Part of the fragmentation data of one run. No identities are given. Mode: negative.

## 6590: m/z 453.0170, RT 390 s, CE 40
- Large: 112.9844	248.9603
- Small: 68.9944	92.9945	180.9718	216.9887	240.9892	276.9895	278.9852	285.2068	288.9910	304.9854	324.9910	328.9803	332.9997	344.9944	352.9819	364.9875	372.9911	392.9851	412.9854	432.9927

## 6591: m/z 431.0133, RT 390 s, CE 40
- Large: 190.9923	218.2604	222.9991	226.9932	228.9894	240.9898	246.9994	264.9908	278.9863	287.0112	302.9836	306.9781	314.9887	330.9841	340.9817	342.9851	350.9932	370.9924	390.9813	410.9904
- Small: 78.9579	259.0005

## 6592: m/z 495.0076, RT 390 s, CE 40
- Large: 112.9847	214.9919	221.7583	226.9926	242.9864	250.9924	252.9902	264.9899	267.2336	271.0009	290.9845	302.9879	326.9886	330.9801	346.9395	350.9831	370.9908	374.9895	414.9902	434.9933	454.9987	475.0072

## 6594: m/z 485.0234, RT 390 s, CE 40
- Large: 287.2228
- Small: 78.9576	96.9590	113.0961	223.0008	251.2012	252.9905	269.2125	272.9964	285.2076	288.2259	288.9900	290.9868	300.9911	316.9831	340.9808	360.9948	376.9850	404.9886	424.9976	444.9954	465.0036

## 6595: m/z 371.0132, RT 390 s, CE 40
- Large: 92.9945	214.9920	216.9888	242.9866	250.9921	262.9927	264.9878	266.9838	286.9909	290.9839	302.9849	310.9918	330.9845	350.9843
- Small: 116.9943	178.9915	226.9926	234.9984	240.9894	244.9832	252.9895	304.9848

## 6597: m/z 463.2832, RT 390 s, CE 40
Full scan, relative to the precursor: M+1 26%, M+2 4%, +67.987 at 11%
- Large: 295.2643
- Small: 78.9579	110.9839	185.0215	296.2674	463.2830

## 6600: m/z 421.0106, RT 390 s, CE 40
- Large: 253.2171	374.2448	375.2477
- Small: 78.9577	102.9475	152.9954	228.9892	264.9870	266.9856	276.9899	290.9854	292.9821	300.9879	312.9904	314.9853	316.9784	320.9878	340.9808	352.9858	360.9896	380.9776	400.9970

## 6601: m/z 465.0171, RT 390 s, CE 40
- Large: 295.2642	296.2675
- Small: 78.9578	110.9838	185.0218	219.9046	252.9883	267.2330	272.9958	280.9844	284.9744	290.9879	297.2706	300.9897	320.9968	336.9910	340.9974	364.9791	384.9923	404.9900	424.9975	444.9933

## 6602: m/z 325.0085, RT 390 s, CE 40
- Large: 216.9887	264.9877	284.9973	304.9861
- Small: 68.9947	92.9946	140.9951	178.9921	183.0113	190.9919	197.0019	214.9923	217.9348	217.9615	218.9873	224.9967	228.9889	240.9892	244.9802	245.0069	256.9821	276.9887

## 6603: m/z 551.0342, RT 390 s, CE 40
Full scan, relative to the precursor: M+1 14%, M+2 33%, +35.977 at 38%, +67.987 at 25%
- Large: 276.9904	290.9866	326.9854	340.9836	346.9924	366.9973	387.0057	407.0147
- Small: 78.9581	92.9944	152.9948	288.9891	296.9940	298.9944	312.9892	336.9940	338.9843	364.9845	427.0182	430.9929	511.0129	531.0186

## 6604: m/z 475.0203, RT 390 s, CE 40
- Large: 214.9936	216.9890	226.9933	235.0004	240.9903	248.9955	252.9897	264.9893	268.9842	283.0007	290.9873	300.9893	302.9848	310.9993	326.9879	354.9839	374.9859	394.9902	414.9930	434.9973	454.9908
- Small: 242.9856

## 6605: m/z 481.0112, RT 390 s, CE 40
- Large: 218.1962	218.2231	240.9884	252.9890	253.2168	272.9954	276.9891	290.9860	296.9952	314.9883	317.0000	337.0062	352.9840	400.9889	420.9924	441.0006	460.9992	481.0067
- Small: 78.9576	202.9928	357.0154	380.9899

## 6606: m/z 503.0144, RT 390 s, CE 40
- Large: 92.9944	112.9849	146.9867	202.9924	218.1954	218.2365	240.9892	267.2331	290.9825	302.9870	318.9814	338.9882	354.9811	358.9907	376.9852	382.9920	402.9830	422.9973	435.2521	442.9972	463.0061	483.0047

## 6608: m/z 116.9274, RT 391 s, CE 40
- Large: 116.9277
- Small: 99.9246	100.9247

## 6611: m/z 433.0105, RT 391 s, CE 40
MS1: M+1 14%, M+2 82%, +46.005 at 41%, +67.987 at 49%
- Large: 240.9888	264.9876	268.9442	268.9849	276.9899	284.9728	288.9904	306.9789	308.9952	324.9909	332.9896	352.9804	372.9884	392.9850	412.9890
- Small: 229.0088	256.9859	278.9858	302.9865	312.9909	328.9888	364.9858

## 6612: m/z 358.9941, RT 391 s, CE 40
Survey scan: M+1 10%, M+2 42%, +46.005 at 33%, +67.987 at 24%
- Large: 254.9858	290.9841	318.9765	338.9831	358.9918
- Small: 92.9945	116.9938	202.9904	230.9855	238.9912	240.9877	250.9922	252.9883	258.9977	268.9424	268.9827	270.9989	274.9923	278.9802	284.9726	298.9927	342.9615

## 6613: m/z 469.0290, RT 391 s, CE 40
- Large: 264.9891	266.9866	278.9863	284.9953	305.0016	325.0101	345.0148	388.9922	408.9934	428.9782	449.0014
- Small: 112.9848	252.9891	276.9910	300.9919	302.9877	314.9859	340.9945	344.9784	348.9907	364.9839	368.9939

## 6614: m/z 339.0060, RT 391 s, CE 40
- Large: 96.9587	250.9929	278.9839	290.9850	298.9934	318.9845
- Small: 92.9945	116.9947	182.9869	202.9919	204.9888	218.8682	228.9881	230.9870	232.9828	238.9932	240.9888	248.9953	252.9889	254.9840	259.0004	268.9842

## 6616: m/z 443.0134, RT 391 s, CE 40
- Large: 68.9948	102.9557	112.9846	218.0954	218.1212	238.9325	276.9889	290.9874	314.9852	326.9882	342.9789	362.9831	382.9893	402.9852	422.9920
- Small: 240.9893	264.9902	266.9885	296.9944	302.9899	338.9879	374.9905

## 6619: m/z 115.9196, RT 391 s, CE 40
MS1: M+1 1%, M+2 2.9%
- Large: 99.9246	115.9198
- Small: 100.9246

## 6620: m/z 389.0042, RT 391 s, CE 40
- Large: 252.9886	280.9819	288.9871	300.9886	308.9947	328.9804	340.9820	348.9884	368.9895
- Small: 92.9945	204.9887	214.9920	216.9876	221.2329	240.9892	254.9845	264.9873	272.9956	278.9865	284.9961	302.9868	304.9793

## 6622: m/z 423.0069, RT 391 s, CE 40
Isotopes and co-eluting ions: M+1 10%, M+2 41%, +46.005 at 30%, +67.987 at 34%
- Large: 219.0434	228.9884	278.9851	298.9920	314.9843	318.9997	342.9776	362.9853	382.9914	402.9940
- Small: 92.9945	116.9944	248.9955	254.2203	255.2321	264.9887	266.9844	274.9936	276.9895	302.9888	316.9855	339.0009

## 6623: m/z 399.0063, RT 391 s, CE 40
- Large: 220.2475	252.9882	264.9901	290.9856	298.9933	318.9786	338.9845	358.9906	378.9871
- Small: 92.9280	228.9900	234.9992	240.9893	250.9930	266.9864	268.9851	270.9993	288.9905	302.9876	310.9955	328.9841	330.9859

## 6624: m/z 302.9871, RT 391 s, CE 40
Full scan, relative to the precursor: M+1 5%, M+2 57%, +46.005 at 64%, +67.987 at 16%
- Large: 216.9891	282.9774	302.9837
- Small: 68.9947	92.9947	116.9946	154.9917	166.9914	178.9916	194.9870	198.9988	202.9910	214.9924	222.9993	232.9830	234.9991	236.9952	242.9831	243.0101	252.9898	254.9838	262.9915

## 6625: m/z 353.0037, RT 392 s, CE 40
- Large: 96.9588	102.9478	216.9889	228.9886	248.9948	264.9882	266.9862	292.9870	304.9865	312.9878	332.9884
- Small: 146.9382	148.9558	178.9924	204.9897	224.9966	226.9932	244.9845	252.9898	269.0031	272.9974	284.9971

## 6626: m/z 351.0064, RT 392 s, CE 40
- Large: 216.9892	218.2471	290.9845	302.9846	310.9922	330.9922
- Small: 178.9920	202.9925	204.9882	206.9867	214.9925	226.9924	240.9894	244.9832	246.9990	250.9901	262.9915	264.9905	266.9839	270.9998	282.9807	286.9938

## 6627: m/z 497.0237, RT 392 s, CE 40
- Large: 68.9948	92.9946	220.2628	252.9868	264.9877	284.9978	292.9857	300.9915	302.9880	312.9910	326.9883	332.9958	348.9914	353.0012	368.9891	373.0088	376.9881	396.9990	416.9873	437.0030	457.0029	477.0023

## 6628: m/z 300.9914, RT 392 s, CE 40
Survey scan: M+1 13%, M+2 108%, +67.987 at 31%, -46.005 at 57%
- Large: 232.9828	240.9884	252.9889	261.0004	280.9863	281.0052	300.9933
- Small: 116.9947	132.9899	136.9313	164.9266	164.9962	166.9917	185.0023	194.9876	204.9894	212.9964	214.9916	216.9888	221.0030	260.9778	272.9961

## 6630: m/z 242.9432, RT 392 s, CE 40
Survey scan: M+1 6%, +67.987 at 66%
- Large: 146.9602	174.9553
- Small: 92.9944	116.9264	116.9938	118.9651	128.9939	160.9748	166.9905	181.1595	183.0043	194.9869	202.9927	203.0113	211.1337	222.9783	223.0004	225.1486

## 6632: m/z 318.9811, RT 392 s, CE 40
- Large: 251.1263	278.9835	298.9936	318.9845
- Small: 92.9945	116.9944	118.9913	154.9919	168.9886	182.9874	183.1388	190.9928	202.9924	204.9886	232.9829	238.9920	250.9926	252.9898	254.9839	259.0012	270.9828	290.9851

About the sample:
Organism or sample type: Edwardsiella tarda
Mass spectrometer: Agilent 6470A
This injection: medium: M9 minimal medium; strain: ATCC 15947; treatment: exogenous L-arginine; material: Bacterial cells; time: 5 h; chromatography: Normal phase; Agilent ZORBAX Eclipse Plus C18 (100 x 2.1 mm, 3.5 µm)
Dataset: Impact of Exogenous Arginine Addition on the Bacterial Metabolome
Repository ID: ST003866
